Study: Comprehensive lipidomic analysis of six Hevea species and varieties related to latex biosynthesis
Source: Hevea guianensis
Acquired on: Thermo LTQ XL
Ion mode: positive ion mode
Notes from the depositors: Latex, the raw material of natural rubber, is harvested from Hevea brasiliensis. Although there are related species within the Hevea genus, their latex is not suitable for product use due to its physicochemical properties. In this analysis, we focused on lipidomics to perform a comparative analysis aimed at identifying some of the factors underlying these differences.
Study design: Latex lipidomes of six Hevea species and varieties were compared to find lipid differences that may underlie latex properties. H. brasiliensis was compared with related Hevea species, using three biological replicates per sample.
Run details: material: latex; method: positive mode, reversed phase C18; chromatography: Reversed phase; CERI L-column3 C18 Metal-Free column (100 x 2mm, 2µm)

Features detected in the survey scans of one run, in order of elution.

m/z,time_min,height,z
763.4,22.65,2.9e3,-
1080.3,22.71,3.9e3,-
596.2,22.71,2.9e3,-
783.3,22.83,2.4e3,-
1443.4,22.90,4.8e3,1
836.3,22.97,2.9e3,-
789.2,23.11,3.9e3,-
349.2,23.11,3.7e3,-
445.1,23.18,4.5e3,-
327.3,23.18,3.9e3,-
413.3,23.18,2.4e3,-
687.2,23.24,3.7e3,-
1222.9,23.67,4.4e3,-
281.1,23.67,3.8e3,-
281.1,23.80,5.4e3,-
219.1,23.80,3.5e3,-
297.1,23.87,3.8e3,-
225.0,23.87,3.1e3,-
905.2,23.94,4.5e3,-
1038.5,23.94,2.5e3,-
784.6,24.00,2.0e3,-
331.2,24.07,3.4e3,-
790.3,24.14,4.0e3,1
445.1,24.21,3.7e3,-
960.8,24.28,5.0e3,-
1005.3,24.28,4.0e3,-
596.2,24.28,3.7e3,-
413.3,24.28,2.9e3,-
1229.8,24.42,5.2e3,1
1293.4,24.42,3.9e3,-
1168.4,24.42,3.7e3,-
1081.8,24.42,3.7e3,-
504.1,24.42,2.9e3,-
829.2,24.49,4.9e3,-
349.2,24.49,4.7e3,-
833.6,24.55,4.0e3,-
783.4,24.55,3.8e3,-
487.3,24.55,3.7e3,-
793.2,24.62,4.8e3,-
767.3,24.62,3.5e3,-
